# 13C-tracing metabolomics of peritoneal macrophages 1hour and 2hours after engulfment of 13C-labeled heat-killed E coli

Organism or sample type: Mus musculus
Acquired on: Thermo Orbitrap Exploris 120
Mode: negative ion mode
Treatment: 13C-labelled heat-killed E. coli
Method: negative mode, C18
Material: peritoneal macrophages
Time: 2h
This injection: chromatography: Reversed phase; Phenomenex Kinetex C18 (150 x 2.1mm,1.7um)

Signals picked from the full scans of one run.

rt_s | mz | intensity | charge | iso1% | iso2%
127 | 68.996 | 1.1e5 | - | - | -
127 | 258.216 | 1.0e5 | - | - | -
127 | 375.278 | 4.8e5 | - | - | -
127 | 422.150 | 3.2e5 | - | - | -
127 | 545.264 | 2.5e5 | - | - | -
127 | 481.115 | 2.4e5 | - | - | -
127 | 821.469 | 2.1e5 | 2 | 53 | -
127 | 827.599 | 2.0e5 | - | - | -
127 | 827.563 | 1.7e5 | - | - | -
127 | 253.181 | 1.7e5 | - | - | -
127 | 390.295 | 1.6e5 | - | - | -
127 | 383.257 | 1.5e5 | - | - | -
127 | 764.523 | 1.4e5 | - | - | -
127 | 491.359 | 1.7e5 | - | - | -
127 | 793.579 | 1.7e5 | - | - | -
127 | 847.646 | 1.4e5 | - | - | -
127 | 872.694 | 1.4e5 | - | - | -
127 | 299.045 | 1.2e5 | - | - | -
127 | 187.098 | 1.1e5 | - | - | -
128 | 389.341 | 2.0e5 | - | - | -
128 | 330.292 | 2.0e5 | - | - | -
128 | 351.189 | 1.5e5 | - | - | -
128 | 455.267 | 3.4e5 | - | - | -
128 | 790.553 | 3.0e5 | - | - | -
128 | 83.025 | 2.6e5 | - | - | -
128 | 390.329 | 2.3e5 | - | - | -
128 | 307.205 | 2.1e5 | - | - | -
128 | 194.082 | 2.0e5 | - | - | -
128 | 867.595 | 1.5e5 | - | - | -
128 | 219.088 | 1.4e5 | - | - | -
128 | 531.248 | 1.4e5 | - | - | -
128 | 468.234 | 1.1e5 | - | - | -
128 | 343.177 | 1.1e5 | - | - | -
128 | 341.252 | 8.5e4 | - | - | -
128 | 353.207 | 4.6e5 | - | - | -
128 | 120.032 | 4.5e5 | - | - | -
128 | 357.247 | 3.9e5 | - | - | -
128 | 429.333 | 2.0e5 | - | - | -
128 | 842.590 | 1.4e5 | - | - | -
128 | 327.218 | 1.3e5 | - | - | -
128 | 613.399 | 1.3e5 | - | - | -
128 | 845.610 | 1.1e5 | - | - | -
128 | 868.606 | 2.2e5 | - | - | -
128 | 305.209 | 2.0e5 | - | - | -
128 | 435.278 | 1.8e5 | - | - | -
128 | 795.573 | 1.5e5 | - | - | -
128 | 655.357 | 1.5e5 | - | - | -
128 | 291.200 | 1.4e5 | - | - | -
128 | 345.168 | 1.4e5 | - | - | -
129 | 384.178 | 1.9e5 | - | - | -
129 | 447.171 | 1.9e5 | - | - | -
129 | 772.529 | 1.9e5 | - | - | -
129 | 794.548 | 1.2e5 | - | - | -
129 | 213.186 | 9.9e4 | - | - | -
129 | 587.238 | 9.8e4 | - | - | -
129 | 78.919 | 5.3e5 | - | - | -
129 | 253.144 | 4.3e5 | - | - | -
129 | 500.278 | 4.0e5 | - | - | -
129 | 311.223 | 2.7e5 | - | - | -
129 | 93.824 | 2.5e5 | - | - | -
129 | 489.147 | 2.0e5 | - | - | -
129 | 444.198 | 1.9e5 | - | - | -
129 | 381.241 | 1.5e5 | - | - | -
129 | 134.865 | 8.6e4 | - | - | -
129 | 479.118 | 3.9e5 | - | - | -
129 | 419.283 | 2.7e5 | - | - | -
129 | 409.262 | 2.7e5 | - | - | -
129 | 525.310 | 2.2e5 | - | - | -
129 | 623.347 | 2.1e5 | - | - | -
129 | 427.190 | 2.1e5 | - | - | -
129 | 503.162 | 2.1e5 | - | - | -
129 | 464.850 | 2.1e5 | - | - | -
129 | 423.145 | 2.0e5 | - | - | -
129 | 65.275 | 1.9e5 | - | - | -
129 | 865.579 | 1.8e5 | - | - | -
129 | 241.217 | 1.8e5 | - | - | -
129 | 819.595 | 1.7e5 | - | - | -
129 | 703.599 | 1.6e5 | - | - | -
129 | 595.373 | 1.4e5 | - | - | -
129 | 199.170 | 1.3e5 | - | - | -
129 | 312.172 | 9.8e4 | - | - | -
129 | 428.185 | 9.7e4 | - | - | -
130 | 243.197 | 5.7e5 | - | - | -
130 | 83.050 | 5.3e5 | - | - | -
130 | 426.876 | 3.9e5 | - | - | -
130 | 731.569 | 3.6e5 | 1 | 59 | -
130 | 474.879 | 3.2e5 | - | - | -
130 | 445.247 | 2.9e5 | - | - | -
130 | 316.908 | 2.4e5 | - | - | -
130 | 523.217 | 2.3e5 | - | - | -
130 | 476.876 | 2.1e5 | - | - | -
130 | 641.358 | 1.9e5 | - | - | -
130 | 390.293 | 1.6e5 | - | - | -
130 | 363.275 | 1.2e5 | - | - | -
130 | 93.001 | 9.3e4 | - | - | -
130 | 127.040 | 4.5e5 | - | - | -
130 | 318.905 | 2.9e5 | - | - | -
130 | 490.892 | 2.8e5 | - | - | -
130 | 432.868 | 2.7e5 | - | - | -
130 | 466.848 | 2.3e5 | - | - | -
